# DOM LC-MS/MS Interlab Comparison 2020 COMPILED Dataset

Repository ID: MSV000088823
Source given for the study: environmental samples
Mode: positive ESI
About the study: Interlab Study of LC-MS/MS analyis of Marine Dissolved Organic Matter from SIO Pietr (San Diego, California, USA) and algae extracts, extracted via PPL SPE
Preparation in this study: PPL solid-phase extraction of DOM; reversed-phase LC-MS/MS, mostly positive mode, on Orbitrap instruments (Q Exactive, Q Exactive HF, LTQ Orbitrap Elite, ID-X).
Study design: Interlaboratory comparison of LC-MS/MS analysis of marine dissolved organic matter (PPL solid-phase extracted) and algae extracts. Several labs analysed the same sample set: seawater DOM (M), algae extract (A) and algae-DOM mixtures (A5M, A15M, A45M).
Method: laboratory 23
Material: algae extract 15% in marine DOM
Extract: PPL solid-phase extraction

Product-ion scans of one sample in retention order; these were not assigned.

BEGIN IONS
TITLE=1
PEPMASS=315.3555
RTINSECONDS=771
269.1763 27
267.1971 25
255.1606 62
251.1657 48
238.1897 11
237.1863 100
237.1499 33
233.1550 16
207.1756 19
206.1633 13
205.1599 76
189.1649 31
188.1526 13
187.1492 65
END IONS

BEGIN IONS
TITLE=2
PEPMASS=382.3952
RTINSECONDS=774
377.2346 16
374.2560 14
369.2296 14
367.2140 14
366.2953 21
365.2919 61
332.2453 22
315.2185 20
285.2078 48
283.1922 52
231.1969 18
194.1359 13
175.1339 18
173.1547 100
END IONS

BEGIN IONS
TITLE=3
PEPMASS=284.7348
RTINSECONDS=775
283.1921 8
253.1814 16
251.1657 5
247.1707 5
236.1740 14
235.1707 100
233.1550 13
217.1600 9
207.1756 7
205.1599 12
195.1028 7
191.1442 6
189.1649 14
187.1492 5
END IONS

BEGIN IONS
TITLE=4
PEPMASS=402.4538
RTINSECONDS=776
367.2500 30
353.2344 44
336.2271 20
335.2236 100
321.2079 49
303.1973 32
283.1922 20
275.2022 23
265.1815 13
253.1813 46
247.1708 13
241.1448 14
233.1550 26
191.1442 20
END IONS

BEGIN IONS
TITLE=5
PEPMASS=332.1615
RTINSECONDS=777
284.1955 11
283.1920 64
281.2128 21
270.1797 13
269.1763 100
252.1689 8
251.1656 54
249.1864 17
235.2070 11
233.1550 15
217.1964 12
205.1599 14
189.1133 9
157.0869 12
END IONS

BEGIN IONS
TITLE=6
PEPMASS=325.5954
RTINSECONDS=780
294.1799 5
293.1765 23
269.1400 23
238.1170 15
237.1136 100
209.1185 14
END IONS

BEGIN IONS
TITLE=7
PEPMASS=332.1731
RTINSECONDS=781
293.1765 15
284.1954 5
283.1921 30
270.1797 11
269.1763 66
269.1400 25
251.1657 24
237.1136 100
END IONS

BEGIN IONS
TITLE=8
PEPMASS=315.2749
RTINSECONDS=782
281.2128 15
270.1797 7
269.1763 56
269.1400 10
268.2004 8
267.1971 50
252.1690 4
251.1657 26
250.1898 4
249.1864 25
239.2020 4
237.1136 100
233.1550 6
187.1128 5
END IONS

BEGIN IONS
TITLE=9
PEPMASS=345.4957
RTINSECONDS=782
309.2443 20
299.1870 23
297.2078 42
281.1763 18
279.2335 16
279.1971 17
277.2178 31
269.1764 33
267.1971 34
251.2021 39
251.1657 40
249.1863 20
237.1136 100
183.1390 15
END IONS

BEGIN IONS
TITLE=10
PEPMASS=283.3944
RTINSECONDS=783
269.1764 32
251.1656 47
235.1706 47
233.1550 91
209.1549 51
207.1756 31
205.1599 100
191.1442 36
189.1649 33
187.1492 38
181.0870 31
173.1335 39
163.1491 32
157.0505 39
END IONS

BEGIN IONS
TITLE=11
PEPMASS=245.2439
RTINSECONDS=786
232.1638 15
231.1605 100
213.1498 17
202.2063 6
201.2054 45
201.1991 9
185.1547 9
181.1234 15
175.1492 11
165.1648 5
164.1160 9
163.1127 60
154.1317 6
153.1283 88
END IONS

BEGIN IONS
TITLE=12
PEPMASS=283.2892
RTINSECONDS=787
271.1920 54
253.1813 24
251.1657 5
249.1499 5
235.1707 50
233.1549 6
223.1706 6
217.1600 9
213.1498 5
207.1756 18
205.1599 7
201.2055 100
199.1493 8
189.1649 34
END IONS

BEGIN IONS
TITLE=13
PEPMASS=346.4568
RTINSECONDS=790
337.2007 42
332.2452 7
329.2343 9
297.2079 30
279.1972 6
265.1815 15
253.2178 12
252.2055 18
251.2021 100
221.1913 14
220.1790 6
219.1757 38
203.1807 9
201.1650 16
END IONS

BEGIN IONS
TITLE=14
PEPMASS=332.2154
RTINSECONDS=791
284.1954 7
283.1921 37
281.2128 4
270.1797 16
269.1763 100
252.1690 6
251.2021 11
251.1657 35
END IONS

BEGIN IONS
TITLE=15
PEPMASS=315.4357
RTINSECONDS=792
313.2368 25
285.2077 8
283.1921 12
281.2128 12
270.1797 14
269.1763 82
267.1970 9
251.1657 100
249.1864 9
235.1707 10
223.1706 8
221.1913 8
195.1755 8
169.1056 8
END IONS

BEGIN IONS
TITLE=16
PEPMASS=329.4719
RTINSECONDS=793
311.2599 24
283.1921 76
281.2128 30
269.1763 100
265.1814 57
252.2054 16
251.2021 97
251.1657 26
247.1707 33
221.1913 21
219.2120 17
219.1756 70
203.1806 31
201.1650 78
END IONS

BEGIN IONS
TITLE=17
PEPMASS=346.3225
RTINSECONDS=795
297.2078 69
295.2286 19
283.1921 32
265.1814 49
252.2055 15
251.2021 100
245.1762 18
229.1448 22
221.1913 20
219.1757 19
203.1806 14
203.1290 27
201.1650 14
189.1133 26
END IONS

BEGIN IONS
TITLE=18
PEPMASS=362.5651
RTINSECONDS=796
360.2246 14
349.2370 11
345.2292 18
331.2135 38
313.2028 13
297.2078 17
229.1448 37
217.1447 11
203.1290 95
189.1133 100
185.1183 20
175.0975 15
171.1026 37
157.0869 18
END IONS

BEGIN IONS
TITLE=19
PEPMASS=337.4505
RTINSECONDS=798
335.2211 17
307.1923 5
306.2162 6
305.2129 30
304.1925 13
303.2335 4
289.1814 5
286.1818 6
274.1899 18
273.1865 100
255.1758 5
245.1914 5
END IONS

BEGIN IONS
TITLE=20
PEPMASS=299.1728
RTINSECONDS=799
285.2077 5
281.2128 7
274.1899 7
273.1865 29
267.1971 14
265.1814 17
250.1898 17
249.1864 100
247.1707 6
231.1757 9
223.1705 5
221.1913 12
203.1806 12
195.1391 13
END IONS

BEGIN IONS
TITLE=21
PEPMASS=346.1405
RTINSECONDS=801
337.2393 5
298.2112 10
297.2079 53
295.2286 4
284.1955 17
283.1921 100
266.1848 9
265.1814 59
END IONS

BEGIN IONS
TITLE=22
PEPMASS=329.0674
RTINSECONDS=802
297.2078 4
295.2285 4
284.1954 12
283.1921 81
281.2128 18
266.1848 14
265.1814 100
263.2021 9
247.1707 8
END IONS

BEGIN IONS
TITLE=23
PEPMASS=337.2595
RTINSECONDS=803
335.2212 100
307.1921 11
305.2128 10
304.1925 14
303.1972 12
301.2179 18
289.1815 18
287.2023 20
284.1954 11
265.1814 30
257.1551 13
241.1965 16
227.1808 12
203.1290 13
END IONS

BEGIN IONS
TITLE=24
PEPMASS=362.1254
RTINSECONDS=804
331.2135 29
313.2029 43
312.2267 16
311.2235 66
295.1922 31
293.2129 22
281.1764 37
279.1971 29
266.2211 21
265.2177 100
235.2070 18
233.1914 18
199.0742 25
185.1547 24
END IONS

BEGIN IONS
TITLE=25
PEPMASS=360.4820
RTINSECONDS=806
351.2166 30
343.2500 18
312.2269 20
311.2236 100
293.2129 9
280.2006 11
279.1972 63
267.2335 12
266.2212 13
265.2178 83
235.2071 18
233.1914 15
217.1964 12
203.1290 13
END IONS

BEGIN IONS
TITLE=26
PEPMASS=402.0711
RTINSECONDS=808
400.2562 21
301.1712 5
301.1674 8
300.1669 77
299.1635 39
201.0785 11
200.0775 47
199.0742 100
END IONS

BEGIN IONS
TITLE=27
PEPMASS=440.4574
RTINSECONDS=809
403.2112 6
301.1679 6
299.1636 43
201.0784 14
200.0776 10
199.0742 100
END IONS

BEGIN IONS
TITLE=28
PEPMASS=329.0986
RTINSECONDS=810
327.1949 48
284.1954 17
283.1920 100
281.2128 12
270.1902 18
266.1848 15
265.1814 81
263.2021 22
246.1537 26
237.1863 18
229.1270 59
209.1913 11
199.0742 60
169.1056 32
END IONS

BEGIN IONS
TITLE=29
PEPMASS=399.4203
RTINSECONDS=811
361.2802 5
346.2611 8
300.1671 12
299.1636 85
200.0776 7
199.0742 100
END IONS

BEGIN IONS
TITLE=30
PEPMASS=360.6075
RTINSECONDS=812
346.2609 5
311.2235 16
279.1971 8
267.2335 6
266.2212 6
265.2178 33
259.1555 11
235.2070 8
233.1914 10
217.1964 6
215.1807 6
200.0776 5
186.0853 10
185.0819 100
END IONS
